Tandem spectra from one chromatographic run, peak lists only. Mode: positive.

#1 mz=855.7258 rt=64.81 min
184.1356 434
713.9313 67
714.8857 999
715.8615 30
796.7974 238
837.3047 27
838.0162 171

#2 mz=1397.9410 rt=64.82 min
547.7119 448
548.7627 399
549.8373 210
550.5880 241
575.6903 354
576.7313 183
577.8370 241
585.8018 155
672.8219 120
821.5668 484
822.8181 999
823.7391 992
832.7909 145
833.7089 150
837.8169 153
839.9606 140
848.7375 192
849.7449 801
850.6968 774
851.7714 513
1060.2346 145
1144.3453 172
1186.2697 123
1257.2528 152
1332.5797 206
1339.2544 129
1379.5509 157
1380.4844 245

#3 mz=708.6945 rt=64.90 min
93.9616 28
95.0849 42
97.1260 32
109.1008 64
123.1150 37
126.1656 29
143.9401 34
149.0595 36
184.0727 136
185.0751 67
187.1269 31
202.7843 29
203.8655 26
266.0562 30
292.3024 37
308.0070 34
352.3871 39
353.1172 33
356.3881 41
363.3841 27
397.7183 28
485.3191 61
513.3497 38
541.3756 124
597.4415 999
653.5031 664
691.6827 50

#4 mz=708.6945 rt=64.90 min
425.6601 25
597.7585 91
611.8893 21
650.9606 23
651.9629 83
652.8353 39
653.7714 999
654.8381 34
664.6746 143
673.9551 21
674.9147 32
690.9506 248
691.9279 290
692.8890 78

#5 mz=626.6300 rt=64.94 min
95.0853 26
266.2839 112
267.2872 125
268.2906 51
278.2840 20
284.2938 152
285.2979 243
286.3011 99
300.3262 33
301.3282 49
303.3080 56
304.3129 28
340.3564 29
341.3600 91
342.3646 52
590.6133 70
606.6160 34
607.6568 69
608.6224 999

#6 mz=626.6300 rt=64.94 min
606.9577 22
608.0111 143
608.8458 999
609.9246 25

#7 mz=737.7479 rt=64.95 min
184.0911 58
185.1764 69
402.4701 81
481.5844 784
509.7336 60
519.7648 62
551.7875 199
552.8210 94
579.9335 66
602.8649 70
609.8423 95
639.8870 114
650.0450 72
661.9825 68
663.8413 98
674.9366 64
677.8627 152
679.9116 239
681.7706 808
682.8447 59
687.7706 60
693.9297 61
702.0642 228
702.9120 813
705.9194 122
719.1925 111
719.9852 999
720.9296 595

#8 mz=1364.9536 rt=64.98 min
303.1637 166
368.0139 118
389.2724 150
525.7538 103
539.3114 156
558.2717 113
561.9114 199
575.7379 262
577.0229 510
590.7086 120
668.0603 160
679.8944 394
732.4049 123
774.3241 315
792.7461 374
857.2161 149
889.3105 225
938.5699 146
951.3253 135
994.3086 145
1120.4122 254
1149.7471 463
1157.6345 162
1186.0297 117
1327.5574 236
1333.4844 327
1347.2067 999
1352.2926 453

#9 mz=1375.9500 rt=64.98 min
285.7413 174
522.7548 360
595.1271 114
614.7796 219
657.8562 108
673.0498 111
727.5370 251
736.7772 309
738.6523 236
772.1588 350
798.7842 160
808.9834 147
813.7877 131
815.9526 595
819.8624 191
952.4420 394
1038.0991 119
1039.2485 167
1081.3357 443
1095.8429 168
1118.3137 168
1137.2292 181
1151.1421 126
1187.4093 189
1227.6255 254
1275.6342 143
1320.5243 192
1358.4907 999

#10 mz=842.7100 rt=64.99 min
184.1135 972
185.0575 147
657.7990 999
658.4114 35
701.9218 80
782.9590 116
783.8718 62
824.0514 39
824.9668 322

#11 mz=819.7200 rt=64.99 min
184.1067 999
185.1043 230
186.0666 77
634.7759 136
802.0629 148

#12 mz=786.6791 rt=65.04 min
184.1279 591
364.3722 54
392.4294 130
395.4810 33
423.4954 28
467.4751 36
481.5339 48
522.5558 23
601.7609 31
645.8530 57
722.8719 27
736.4894 49
737.7384 999
754.8552 186
767.9603 26
768.9274 97

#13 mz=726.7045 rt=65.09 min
339.4069 81
363.4103 423
364.3804 860
365.2414 76
388.4659 108
390.3700 715
513.5579 52
514.8102 60
539.6771 69
540.6528 56
594.8331 61
595.8835 116
608.8796 148
609.9743 108
652.7770 61
663.9495 66
666.7754 90
667.8129 57
668.9062 761
669.9135 131
670.8708 79
681.7930 56
682.6847 90
691.9403 49
693.0281 53
707.8947 571
708.7888 999
709.7598 103

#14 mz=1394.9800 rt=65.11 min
319.3577 99
466.0270 123
547.7590 254
573.7577 476
574.7733 358
575.8231 168
599.7233 74
708.6845 97
718.5848 82
739.6174 96
810.9962 69
820.8014 406
821.8507 999
822.8334 891
847.8535 610
848.8191 803
849.9077 464
850.7938 87
893.1658 85
991.2861 153
1074.4221 231
1127.4463 74
1145.3087 86
1216.2460 85
1286.4152 117
1293.0638 97
1377.8467 330
1388.9690 182

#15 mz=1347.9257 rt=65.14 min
646.2872 475
708.8555 876
717.7926 736
758.7706 645
760.8405 595
772.9611 411
785.8837 822
787.5616 364
792.9980 527
798.7201 459
826.7515 465
831.8972 551
844.0708 388
854.6259 422
958.2255 742
1058.4042 511
1083.4684 627
1215.5485 465
1217.2703 618
1236.6033 500
1260.6215 584
1271.9198 421
1276.2100 362
1288.4783 590
1303.4427 356
1304.4111 756
1329.3369 999
1330.6292 651

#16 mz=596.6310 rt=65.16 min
560.8384 999
561.9014 42
562.8686 173
577.8618 249
578.8595 519
579.8231 99

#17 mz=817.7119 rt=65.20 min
184.1258 999
185.0615 180
633.7904 262
677.8317 24
800.9752 210

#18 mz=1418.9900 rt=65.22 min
436.3398 31
547.7257 171
548.8208 49
550.8521 26
575.6876 235
576.6649 63
752.8784 26
817.8740 24
825.6930 525
826.7853 420
843.7778 847
844.6936 618
846.5701 25
853.7965 487
854.7533 343
858.7695 46
869.5935 45
871.7742 999
872.7032 661
873.4147 57
874.0745 42
881.6666 32
900.0718 26
1135.9733 25
1164.0710 67
1165.2837 46
1400.6345 35
1401.5028 153

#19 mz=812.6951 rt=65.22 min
95.0852 27
97.1012 21
120.9657 25
124.9993 32
184.0727 999
207.9974 192
292.2983 24
349.3447 23
390.2749 85
395.3480 37
421.3700 25
423.3818 474
605.5477 55
627.5312 24

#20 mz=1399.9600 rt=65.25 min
547.7670 174
548.7982 443
549.9049 204
550.7686 204
551.8407 82
575.7120 217
576.8625 566
577.8383 352
578.8390 111
579.8745 78
780.0306 63
788.7516 73
796.9902 56
807.0281 73
821.8601 269
822.7690 880
823.7490 999
824.7921 685
825.8572 95
834.9071 79
849.7992 214
851.0458 488
851.8187 648
852.7573 929
853.8633 349
877.8022 77
1114.3549 86
1359.5762 93

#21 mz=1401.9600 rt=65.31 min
290.2290 270
373.2869 327
445.2144 247
485.5799 241
495.7943 328
549.6813 318
573.6438 207
576.0609 324
578.7943 244
697.1480 296
746.8795 453
762.9655 294
797.9115 999
815.7886 229
825.8116 211
835.8833 209
852.9349 256
932.1406 330
1033.0778 362
1118.9956 210
1183.8989 271
1217.2554 245
1276.8463 236
1344.5049 395
1355.5836 222
1365.9167 390
1385.6626 315
1393.2555 503

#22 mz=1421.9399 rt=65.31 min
95.0853 53
97.1011 24
109.1008 29
121.1006 35
123.1163 22
135.1165 42
137.1319 21
176.9919 29
195.0021 27
237.2206 59
256.9578 117
265.2513 27
274.9685 999
547.4708 144
573.4859 353
575.5015 358
585.2159 21
601.5168 136
847.4426 21
849.4590 26

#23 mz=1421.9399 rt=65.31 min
547.7010 128
573.7011 321
575.6946 390
601.7178 151
821.6951 363
829.8181 41
831.8066 54
847.7113 999
849.6921 953
850.4950 46
857.8242 25
875.0986 28
875.7657 379

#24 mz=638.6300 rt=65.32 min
382.4222 83
526.6268 70
575.8765 29
576.9500 38
582.6106 30
590.8398 22
593.8792 24
602.8367 58
603.8584 26
618.8422 21
620.1396 78
620.8694 999
621.7905 81

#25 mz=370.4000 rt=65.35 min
195.2017 86
248.2678 35
286.6995 50
288.3460 40
294.8993 25
301.1473 999
329.1280 186
353.3172 172

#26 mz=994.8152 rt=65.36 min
431.5115 137
433.4198 309
434.4310 531
497.8116 311
541.4391 115
559.8115 123
561.6686 121
587.7275 123
599.7745 136
601.8583 286
605.8110 104
625.8782 108
629.9005 147
656.7397 233
658.8651 117
670.9299 100
684.7581 203
712.8214 150
728.6881 131
754.9269 108
769.0963 118
919.1130 153
935.0123 139
937.0760 244
951.0850 114
961.4512 110
977.0735 999
978.2668 105

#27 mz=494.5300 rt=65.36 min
439.4400 917
450.6721 999

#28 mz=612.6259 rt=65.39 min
139.1688 56
283.2585 52
355.3179 705
356.2813 500
357.2057 999
358.1683 107
373.1969 65
505.8117 116
521.8622 60
524.8591 103
529.8043 127
542.0079 55
542.9229 59
547.8054 246
549.7023 78
552.6182 55
554.7913 80
556.7253 68
559.8215 101
561.7108 66
566.9717 64
568.8741 72
576.9397 67
577.9176 253
579.2106 159
593.8571 249
594.8147 739
595.7358 242

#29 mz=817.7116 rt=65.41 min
184.1983 999
632.8335 150
676.9452 121
799.9739 143

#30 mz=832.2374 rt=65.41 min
149.0445 338
167.0550 114
184.0729 633
185.0764 89
186.0771 35
221.0837 403
225.0424 207
239.0942 244
281.0505 267
285.0089 277
295.1024 21
299.0610 493
341.0168 125
344.9752 102
355.0689 999
359.0276 280
400.9839 74
415.0355 217
418.9950 55
429.0881 64
489.0549 22

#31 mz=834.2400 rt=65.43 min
120.9658 110
149.0446 999
167.0552 303
184.0728 415
221.0837 712
222.0839 139
223.0794 134
225.0424 444
239.0942 354
241.0914 115
281.0506 451
282.0505 176
283.0484 131
285.0090 702
286.0094 229
287.0058 259
299.0611 843
300.0618 277
301.0580 331
341.0163 131
344.9750 245
346.9731 154
355.0690 559
356.0693 285
357.0668 419
359.0276 364
360.0274 173
361.0252 241

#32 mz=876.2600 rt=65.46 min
184.0347 101
385.2443 91
429.4866 89
495.8591 159
547.8129 83
594.8217 84
601.9384 512
602.8380 274
624.4464 97
690.0872 139
690.9918 999
696.0713 150
696.9388 105
713.8535 108
729.0405 83
735.9882 220
745.2269 81
753.8727 211
771.1965 145
798.0155 105
802.1987 130
817.1296 272
818.0172 80
818.8871 187
821.0161 105
834.0156 278
858.1617 519
859.0790 222

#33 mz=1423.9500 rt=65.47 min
547.6409 95
548.6638 98
549.6250 29
573.6987 270
574.6723 326
575.6912 309
576.7227 325
577.6846 95
601.7269 90
602.7452 106
603.7781 33
821.6544 250
822.6871 345
823.7703 87
829.6703 39
830.7246 57
831.7045 47
832.7123 54
847.7268 755
848.7465 999
849.7521 986
850.7200 925
851.6711 263
875.7373 262
876.7361 372
877.7252 140

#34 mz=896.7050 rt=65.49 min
184.0802 999
184.9000 40
208.1823 22
613.7556 37
632.6872 39
689.9296 44
711.9012 286
713.8344 23
784.0587 47
797.9559 29
809.9330 62
819.8379 27
836.9910 48
838.0959 59
839.0200 57
851.1288 29
862.0002 35
878.1791 96
879.0105 159
879.9784 67

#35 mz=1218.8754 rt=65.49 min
561.8363 788
563.7933 190
587.7236 366
590.6855 314
605.9020 258
607.6837 192
614.6608 377
615.8155 307
616.7241 257
630.6169 266
631.7971 300
632.7240 242
640.7131 523
642.7810 392
644.7344 281
650.0059 227
714.1199 195
731.1957 254
881.1226 214
893.2667 210
1056.2726 316
1057.1838 242
1074.4978 196
1158.3645 218
1161.3866 219
1188.0348 248
1201.4104 999
1202.5120 250

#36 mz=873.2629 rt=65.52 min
184.1877 362
185.2178 83
467.2467 20
560.6636 29
576.1128 22
590.7818 23
608.8361 24
616.8538 77
672.8419 21
688.0060 999
688.8944 255
710.9916 64
760.9554 38
785.8615 29
838.3306 22
855.3230 87
855.9760 24

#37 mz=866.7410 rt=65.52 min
93.9311 40
95.9670 41
99.9063 37
106.9147 44
120.9656 124
125.0293 41
146.9812 305
162.9958 33
163.1761 33
171.0513 33
184.0727 999
190.7796 36
207.9973 764
253.1703 42
264.2696 89
269.1532 35
295.8561 38
421.3545 34
474.6945 40
496.5418 56
659.5934 196
661.6057 75
672.2444 33
681.5753 82
683.6520 520
692.3658 33
796.9052 32
807.6477 239

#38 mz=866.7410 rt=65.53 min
184.2234 26
208.0966 32
496.7680 47
593.7859 21
659.7640 92
681.8846 102
683.8345 68
687.0300 231
705.0219 58
725.8851 32
758.0254 44
768.9531 36
779.7981 46
789.8550 34
806.9121 193
807.8849 867
808.9452 28
810.9275 20
832.0463 36
834.9717 34
848.9917 999
849.8956 97

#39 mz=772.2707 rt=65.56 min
149.0445 585
167.0551 211
184.0729 184
207.0320 24
209.0112 34
221.0838 999
225.0424 806
227.0214 50
239.0943 625
281.0505 268
285.0090 30
295.1024 348
299.0611 512
313.1132 68
355.0691 133
359.0280 26
369.1209 136

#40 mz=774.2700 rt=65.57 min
149.0444 700
150.0432 83
151.0410 98
167.0549 273
184.0728 615
221.0836 999
222.0839 249
223.0802 270
225.0423 833
226.0422 212
227.0383 242
239.0940 627
240.0942 204
241.0903 185
281.0504 197
282.0506 97
283.0478 104
295.1019 285
296.1031 100
297.1004 135
299.0608 439
300.0613 161
301.0579 216
355.0677 97
357.0665 76
369.1209 95
370.1197 67
371.1181 84

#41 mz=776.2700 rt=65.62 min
149.0445 953
150.0434 168
151.0413 317
167.0550 301
169.0511 104
184.0728 998
221.0837 999
222.0846 413
223.0803 642
224.0804 139
225.0423 843
226.0424 413
227.0387 556
239.0943 521
240.0955 292
241.0909 454
281.0506 145
282.0513 116
283.0473 242
295.1023 149
296.1022 132
297.1001 200
299.0611 320
300.0617 243
301.0583 356
302.0573 139
357.0650 99
371.1161 100

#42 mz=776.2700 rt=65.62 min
184.1575 115
207.1161 144
208.1502 63
209.1432 126
221.1936 423
222.1532 376
223.1892 341
224.1434 209
225.2701 93
281.1749 107
283.2099 113
295.2456 342
296.2462 396
297.2296 584
298.2502 172
299.2859 66
369.3337 233
370.2791 319
371.3038 736
372.2868 283
373.2634 272
445.3853 139
447.4066 136
521.3958 64
634.9263 70
669.1532 73
758.0269 240
759.2937 999

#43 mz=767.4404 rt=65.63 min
263.3246 29
340.0982 433
376.1291 46
467.6516 31
501.5920 30
579.6400 29
625.8043 56
626.8684 70
646.8015 42
648.4598 28
655.7621 62
668.8411 51
669.7556 60
682.5740 35
693.6465 103
707.0988 71
707.8552 91
708.8608 89
710.8281 108
711.7538 536
712.5929 35
723.7638 124
724.7064 57
732.0128 42
735.9016 28
748.7487 223
749.9523 999
750.6926 724

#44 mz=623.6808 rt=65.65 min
322.6508 20
457.6805 21
497.7467 23
511.7089 42
563.8259 21
567.5717 64
604.8591 325
605.8837 999
606.8702 71

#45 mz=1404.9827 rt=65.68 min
415.4263 207
518.3033 180
659.6057 501
677.4131 314
714.9927 911
739.8359 280
792.8419 398
800.7717 229
802.7925 151
803.8317 295
829.2969 222
830.9985 261
844.9016 391
895.9442 247
928.9124 181
1039.9962 375
1096.3318 294
1147.2054 150
1151.4872 291
1202.3514 403
1206.3770 184
1207.1744 195
1240.4738 241
1246.5111 287
1362.7129 235
1373.8884 530
1387.2572 999
1388.4031 193

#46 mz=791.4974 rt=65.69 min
184.1171 83
292.3207 44
322.0947 516
323.1572 181
371.2298 45
434.9222 99
437.3754 60
525.5799 71
606.0074 146
606.8072 111
607.7957 999
608.6739 62
651.6476 83
668.8550 249
671.8990 40
672.9359 115
693.9535 62
694.9098 70
731.9259 43
734.9543 80
736.7535 77
749.7722 49
757.0386 45
760.8777 61
762.6951 61
773.9952 300
775.0992 595
775.7200 588

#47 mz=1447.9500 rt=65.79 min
547.7167 33
573.6462 383
575.6599 236
599.6838 229
601.7351 383
627.8177 45
821.6376 72
829.7959 47
831.7588 27
847.6785 921
848.9438 54
849.6952 611
850.6448 21
853.7363 44
854.7052 49
855.8418 47
857.6652 53
871.7021 78
872.7605 104
873.7253 799
874.7513 61
875.7277 999
901.7372 141

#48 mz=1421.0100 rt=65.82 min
547.6893 121
549.8738 109
550.8030 139
573.8025 114
574.6546 135
575.8859 161
576.7122 134
817.6974 257
818.7697 138
821.8455 141
825.7150 128
827.5553 780
828.7577 463
835.0126 126
844.5826 132
845.7549 999
846.7207 637
847.6527 368
848.7345 127
849.8650 112
853.7683 372
854.7527 386
871.8129 903
872.7130 402
873.6213 168
1389.9504 108
1402.8047 204
1403.5990 199

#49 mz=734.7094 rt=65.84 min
184.1393 999
184.9557 176
465.5671 247
493.6691 87
517.6552 92
545.7002 65
547.7513 260
549.7466 67
553.2448 37
573.6761 238
575.7557 50
593.7628 48
601.8787 143
658.8611 434
673.9259 38
674.9351 60
676.0807 75
676.8926 560
677.7427 55
681.9348 43
689.9440 37
699.0763 61
699.9272 167
701.0737 38
701.9904 41
715.9984 176
716.9695 652
717.9006 674

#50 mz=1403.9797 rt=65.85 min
598.4629 363
627.8354 370
697.2317 335
715.0253 267
739.9244 257
779.6958 391
788.8445 422
799.1176 259
816.8055 342
825.8033 388
826.7853 458
828.6704 235
838.0093 507
853.0157 249
853.7914 420
855.0004 636
866.3729 329
1034.9625 267
1039.0076 671
1051.3693 244
1095.0953 709
1201.3839 999
1227.3007 332
1328.4948 397
1341.5801 637
1369.0048 544
1372.4259 578
1385.6854 556

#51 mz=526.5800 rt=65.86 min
507.9002 999
508.8897 68

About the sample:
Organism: Homo sapiens
Instrument: LTQ Orbitrap Velos
Preparation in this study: MPLEx chloroform/methanol extraction of cell monolayers; lipid (organic) phase analysed by LC-MS/MS on an LTQ Orbitrap Velos, positive mode, HSS T3 column.
Method: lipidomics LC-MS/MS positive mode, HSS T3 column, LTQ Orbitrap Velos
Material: primary human airway epithelial cells
Treatment: icMERS-CoV infection
Time: 36 h
Data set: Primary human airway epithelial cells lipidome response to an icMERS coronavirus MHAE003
